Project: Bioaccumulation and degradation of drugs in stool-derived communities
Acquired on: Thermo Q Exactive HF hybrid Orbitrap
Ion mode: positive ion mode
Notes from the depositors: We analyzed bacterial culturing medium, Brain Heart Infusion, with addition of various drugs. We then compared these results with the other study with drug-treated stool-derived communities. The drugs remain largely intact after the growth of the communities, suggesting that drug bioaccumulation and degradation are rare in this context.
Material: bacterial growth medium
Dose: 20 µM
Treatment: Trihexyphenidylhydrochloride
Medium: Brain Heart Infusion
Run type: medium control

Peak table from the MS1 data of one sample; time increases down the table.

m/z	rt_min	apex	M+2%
275.124	2.21	3.3e5	-
344.181	2.22	2.9e6	-
235.075	2.22	1.8e6	-
225.123	2.22	1.5e6	-
317.182	2.22	1.1e6	-
203.129	2.22	1.0e6	-
484.313	2.22	9.4e5	-
429.235	2.22	9.1e5	-
279.668	2.22	5.8e5	-
199.108	2.22	5.3e5	-
132.572	2.22	4.9e5	-
318.166	2.22	4.5e5	-
150.058	2.22	4.5e5	-
183.077	2.22	3.7e5	-
132.575	2.22	3.6e5	-
483.287	2.22	3.3e5	-
188.139	2.22	3.2e5	-
233.103	2.23	2.4e6	-
338.182	2.23	2.4e6	-
419.232	2.23	1.8e6	-
345.221	2.23	1.5e6	-
193.097	2.23	7.6e5	-
162.076	2.23	7.3e5	-
232.168	2.23	7.2e5	-
257.150	2.23	5.7e5	-
291.134	2.23	4.9e5	-
475.238	2.23	4.3e5	-
653.339	2.23	4.2e5	-
266.114	2.23	3.4e5	-
257.174	2.23	3.2e5	-
343.188	2.23	3.6e6	-
329.150	2.23	1.2e6	-
474.235	2.23	8.1e5	-
228.123	2.23	6.4e5	-
713.067	2.24	3.0e6	75
709.073	2.24	1.3e6	-
226.118	2.24	6.1e5	-
334.140	2.24	5.3e5	-
338.050	2.24	4.9e5	-
446.054	2.24	4.4e5	-
79.023	2.24	3.8e5	-
136.076	2.24	3.7e5	-
444.057	2.24	3.3e5	-
711.070	2.25	3.0e6	-
146.081	2.25	1.6e6	-
717.061	2.25	1.4e6	-
279.098	2.25	1.2e6	-
157.108	2.25	1.0e6	-
719.057	2.25	7.1e5	-
63.790	2.25	6.4e5	-
499.057	2.25	3.8e5	-
174.076	2.25	3.6e5	-
395.228	2.25	3.2e5	-
132.066	2.25	2.4e6	-
160.108	2.25	2.4e6	-
202.082	2.25	2.3e6	-
247.108	2.25	1.9e6	-
336.192	2.25	1.1e6	-
185.056	2.25	1.1e6	-
159.113	2.25	3.3e5	-
195.106	2.26	1.4e6	-
375.191	2.26	1.3e6	-
159.124	2.26	9.6e5	-
219.097	2.26	9.2e5	-
371.192	2.26	7.4e5	-
332.127	2.26	6.5e5	-
237.135	2.26	4.9e5	-
167.118	2.26	4.7e5	-
194.129	2.26	4.2e5	-
141.102	2.27	4.2e6	-
273.192	2.27	2.3e6	-
210.100	2.27	2.3e6	-
199.071	2.27	1.6e6	-
490.276	2.27	1.4e6	-
63.790	2.27	1.3e6	-
84.912	2.27	1.3e6	-
253.030	2.27	9.7e5	-
223.107	2.27	9.5e5	-
288.156	2.27	8.4e5	-
110.072	2.27	8.3e5	-
235.144	2.27	8.0e5	-
181.108	2.27	7.5e5	-
427.207	2.27	7.1e5	-
201.123	2.27	6.1e5	-
130.050	2.27	5.5e5	-
496.276	2.27	5.5e5	-
256.129	2.27	5.1e5	-
224.139	2.27	3.7e5	-
216.098	2.27	4.1e6	-
227.139	2.27	3.8e6	-
260.143	2.27	3.6e6	-
408.224	2.27	2.4e6	-
287.171	2.27	2.3e6	-
196.097	2.27	1.5e6	-
217.118	2.27	1.2e6	-
189.113	2.27	9.1e5	-
213.160	2.27	8.6e5	-
321.156	2.27	6.0e5	-
84.081	2.28	3.2e6	-
409.187	2.28	3.0e6	-
